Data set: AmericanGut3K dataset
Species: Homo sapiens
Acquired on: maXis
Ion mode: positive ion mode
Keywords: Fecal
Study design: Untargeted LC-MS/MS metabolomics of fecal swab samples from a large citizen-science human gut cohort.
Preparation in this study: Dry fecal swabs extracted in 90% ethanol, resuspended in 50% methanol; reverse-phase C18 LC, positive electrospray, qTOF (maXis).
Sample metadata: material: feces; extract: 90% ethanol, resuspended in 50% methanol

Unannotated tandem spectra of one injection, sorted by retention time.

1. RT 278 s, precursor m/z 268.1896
Mz 268.1879 Int 100
Mz 223.1860 Int 20
Mz 249.1942 Int 10
Mz 204.1096 Int 8
Mz 204.1424 Int 7
Mz 159.0052 Int 6
Mz 246.1483 Int 6
Mz 85.0831 Int 6
Mz 222.7968 Int 5
Mz 211.0951 Int 5
Mz 265.1741 Int 5
Mz 227.0498 Int 4
Mz 251.0991 Int 4
Mz 225.0081 Int 4

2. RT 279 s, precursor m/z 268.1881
Mz 268.1897 Int 100
Mz 182.1531 Int 11
Mz 242.0166 Int 9
Mz 206.1632 Int 8
Mz 83.0820 Int 7
Mz 223.1805 Int 7
Mz 143.0629 Int 6
Mz 244.0583 Int 6
Mz 260.1078 Int 6
Mz 168.0659 Int 5
Mz 251.1704 Int 5
Mz 224.1833 Int 4
Mz 239.1225 Int 4
Mz 167.0829 Int 4
Mz 250.1192 Int 4
Mz 243.0122 Int 4

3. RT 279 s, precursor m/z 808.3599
Mz 808.3575 Int 100
Mz 509.2979 Int 24
Mz 181.1340 Int 9
Mz 423.1688 Int 9
Mz 762.3649 Int 7
Mz 421.1558 Int 7
Mz 402.1884 Int 6
Mz 377.1565 Int 6
Mz 425.1671 Int 6
Mz 343.1996 Int 6
Mz 464.2310 Int 5
Mz 124.1093 Int 5
Mz 491.2896 Int 5
Mz 772.3763 Int 5
Mz 424.1750 Int 5
Mz 806.3469 Int 5
Mz 592.3309 Int 5
Mz 762.4762 Int 5
Mz 150.0925 Int 5
Mz 201.0974 Int 5
Mz 225.0921 Int 5
Mz 263.1453 Int 5
Mz 361.1707 Int 5
Mz 422.1149 Int 5
Mz 241.1689 Int 4
Mz 249.1309 Int 4
Mz 335.2117 Int 4
Mz 166.0884 Int 4

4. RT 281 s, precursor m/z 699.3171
Mz 699.3207 Int 100
Mz 361.1509 Int 66
Mz 697.2460 Int 58
Mz 396.1770 Int 48
Mz 696.2520 Int 45
Mz 574.2370 Int 38
Mz 260.1674 Int 36
Mz 365.1440 Int 31
Mz 423.1721 Int 29
Mz 425.1688 Int 22
Mz 576.2462 Int 22
Mz 166.0859 Int 19
Mz 424.1812 Int 18
Mz 299.1427 Int 18
Mz 248.1693 Int 16
Mz 301.1617 Int 16
Mz 177.1114 Int 16
Mz 258.1375 Int 16
Mz 575.7789 Int 16
Mz 364.1563 Int 16
Mz 463.2534 Int 15
Mz 660.3875 Int 15
Mz 286.1508 Int 15
Mz 409.1532 Int 15
Mz 295.0919 Int 14
Mz 303.1662 Int 13
Mz 443.1555 Int 13
Mz 536.3141 Int 13

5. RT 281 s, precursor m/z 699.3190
Mz 699.3191 Int 100
Mz 361.1516 Int 37
Mz 697.2504 Int 35
Mz 260.1630 Int 32
Mz 557.2205 Int 32
Mz 286.1454 Int 28
Mz 396.1809 Int 23
Mz 574.2410 Int 23
Mz 409.1504 Int 20
Mz 696.2391 Int 18
Mz 333.1541 Int 16
Mz 200.1390 Int 14
Mz 156.1024 Int 13
Mz 213.1403 Int 12
Mz 301.1525 Int 12
Mz 293.0241 Int 11
Mz 363.1466 Int 11
Mz 575.2291 Int 11
Mz 402.1859 Int 11
Mz 411.1512 Int 11
Mz 102.0685 Int 11
Mz 219.1252 Int 11
Mz 577.2595 Int 11
Mz 696.7780 Int 11
Mz 397.1822 Int 11
Mz 128.0196 Int 10
Mz 657.2791 Int 10
Mz 266.1515 Int 10

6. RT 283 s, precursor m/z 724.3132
Mz 301.1547 Int 100
Mz 423.1708 Int 23
Mz 302.1583 Int 16
Mz 425.1717 Int 11
Mz 424.1705 Int 9
Mz 600.2985 Int 7
Mz 273.1620 Int 6
Mz 124.1130 Int 6
Mz 375.1680 Int 5
Mz 724.3052 Int 5
Mz 426.1822 Int 5
Mz 376.1927 Int 5
Mz 601.2949 Int 4
Mz 219.0646 Int 4
Mz 473.1621 Int 4
Mz 303.1595 Int 4
Mz 477.2245 Int 4
Mz 299.1372 Int 4
Mz 241.1355 Int 3
Mz 306.1376 Int 3
Mz 388.1994 Int 3
Mz 427.1881 Int 3
Mz 199.1208 Int 3
Mz 190.1249 Int 3
Mz 312.1511 Int 3
Mz 124.0787 Int 2
Mz 655.3917 Int 2
Mz 509.2138 Int 2

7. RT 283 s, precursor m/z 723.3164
Mz 301.1547 Int 100
Mz 723.3271 Int 20
Mz 423.1711 Int 18
Mz 600.2971 Int 16
Mz 124.1136 Int 13
Mz 302.1640 Int 6
Mz 424.1657 Int 6
Mz 245.0865 Int 5
Mz 426.1792 Int 5
Mz 375.1672 Int 5
Mz 425.1743 Int 4
Mz 213.1341 Int 4
Mz 333.1597 Int 4
Mz 256.1638 Int 3
Mz 214.1455 Int 3
Mz 601.2958 Int 3
Mz 303.1703 Int 3
Mz 582.2869 Int 3
Mz 512.2183 Int 3
Mz 395.1513 Int 3
Mz 475.2082 Int 3
Mz 704.2776 Int 3
Mz 449.7541 Int 3
Mz 477.2321 Int 3
Mz 273.1625 Int 3
Mz 521.6554 Int 3
Mz 195.0951 Int 2
Mz 241.1324 Int 2

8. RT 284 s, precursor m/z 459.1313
Mz 459.1267 Int 100
Mz 207.0871 Int 25
Mz 407.1400 Int 17
Mz 417.1363 Int 16
Mz 387.1281 Int 15
Mz 254.1514 Int 13
Mz 358.1202 Int 13
Mz 376.1361 Int 13
Mz 112.1142 Int 12
Mz 456.2699 Int 11
Mz 120.0813 Int 10
Mz 435.1953 Int 10
Mz 456.7291 Int 10
Mz 163.0700 Int 10
Mz 445.2771 Int 10
Mz 190.1581 Int 9
Mz 440.1371 Int 9
Mz 190.0504 Int 9
Mz 227.1100 Int 9
Mz 282.0486 Int 9
Mz 168.0336 Int 8
Mz 286.0599 Int 8
Mz 321.2609 Int 8
Mz 340.6596 Int 8
Mz 389.1284 Int 8
Mz 423.3231 Int 8
Mz 377.1264 Int 8
Mz 451.1899 Int 8

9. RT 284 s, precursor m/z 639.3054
Mz 639.3022 Int 100
Mz 301.1551 Int 82
Mz 429.1677 Int 32
Mz 431.1844 Int 25
Mz 637.2856 Int 22
Mz 430.1676 Int 17
Mz 273.1610 Int 16
Mz 516.2389 Int 16
Mz 238.9670 Int 11
Mz 328.1425 Int 10
Mz 423.1706 Int 10
Mz 257.1264 Int 10
Mz 329.1425 Int 9
Mz 124.1151 Int 9
Mz 302.1584 Int 8
Mz 303.1467 Int 8
Mz 207.0943 Int 7
Mz 517.2386 Int 7
Mz 300.1495 Int 7
Mz 636.3034 Int 7
Mz 637.3802 Int 7
Mz 203.1250 Int 7
Mz 89.0634 Int 7
Mz 321.1449 Int 6
Mz 375.1634 Int 6
Mz 619.3467 Int 6
Mz 193.1084 Int 6
Mz 358.9043 Int 6

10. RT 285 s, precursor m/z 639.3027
Mz 639.3035 Int 100
Mz 301.1522 Int 38
Mz 431.1787 Int 26
Mz 637.2854 Int 26
Mz 429.1653 Int 23
Mz 516.2318 Int 23
Mz 329.1480 Int 12
Mz 302.1617 Int 11
Mz 177.1149 Int 10
Mz 283.1452 Int 10
Mz 273.1530 Int 10
Mz 241.1355 Int 9
Mz 423.1673 Int 8
Mz 430.1683 Int 7
Mz 270.1374 Int 7
Mz 227.1224 Int 6
Mz 395.1669 Int 6
Mz 432.1910 Int 6
Mz 328.1404 Int 6
Mz 401.1656 Int 6
Mz 413.1703 Int 6
Mz 174.0879 Int 6
Mz 514.2185 Int 6
Mz 124.0786 Int 5
Mz 327.1621 Int 5
Mz 353.1598 Int 5
Mz 425.1734 Int 5
Mz 256.9718 Int 5

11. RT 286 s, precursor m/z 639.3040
Mz 639.3027 Int 100
Mz 301.1547 Int 69
Mz 429.1656 Int 52
Mz 637.2906 Int 51
Mz 431.1858 Int 37
Mz 516.2352 Int 29
Mz 302.1552 Int 20
Mz 430.1724 Int 14
Mz 328.1408 Int 14
Mz 321.1403 Int 11
Mz 432.1851 Int 11
Mz 256.9778 Int 9
Mz 285.1205 Int 9
Mz 371.1599 Int 9
Mz 329.1472 Int 9
Mz 315.1399 Int 8
Mz 475.2171 Int 8
Mz 317.1572 Int 7
Mz 242.1370 Int 7
Mz 300.1456 Int 7
Mz 238.9641 Int 7
Mz 170.0640 Int 6
Mz 303.1335 Int 6
Mz 330.1543 Int 6
Mz 288.1410 Int 6
Mz 241.1343 Int 6
Mz 492.2042 Int 6
Mz 414.1779 Int 6

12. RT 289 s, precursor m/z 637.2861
Mz 637.2905 Int 100
Mz 301.1558 Int 53
Mz 429.1652 Int 34
Mz 431.1804 Int 23
Mz 302.1606 Int 20
Mz 516.2408 Int 14
Mz 303.1333 Int 11
Mz 89.0598 Int 11
Mz 257.1312 Int 9
Mz 634.2628 Int 9
Mz 285.1286 Int 9
Mz 432.1883 Int 8
Mz 319.1324 Int 7
Mz 430.1744 Int 7
Mz 229.1360 Int 7
Mz 423.1758 Int 6
Mz 258.1341 Int 6
Mz 288.1503 Int 6
Mz 286.1268 Int 6
Mz 329.1472 Int 6
Mz 273.1606 Int 6
Mz 242.1426 Int 6
Mz 355.2615 Int 6
Mz 227.1166 Int 5
Mz 371.1499 Int 5
Mz 465.2538 Int 5
Mz 243.1475 Int 5
Mz 287.1449 Int 5
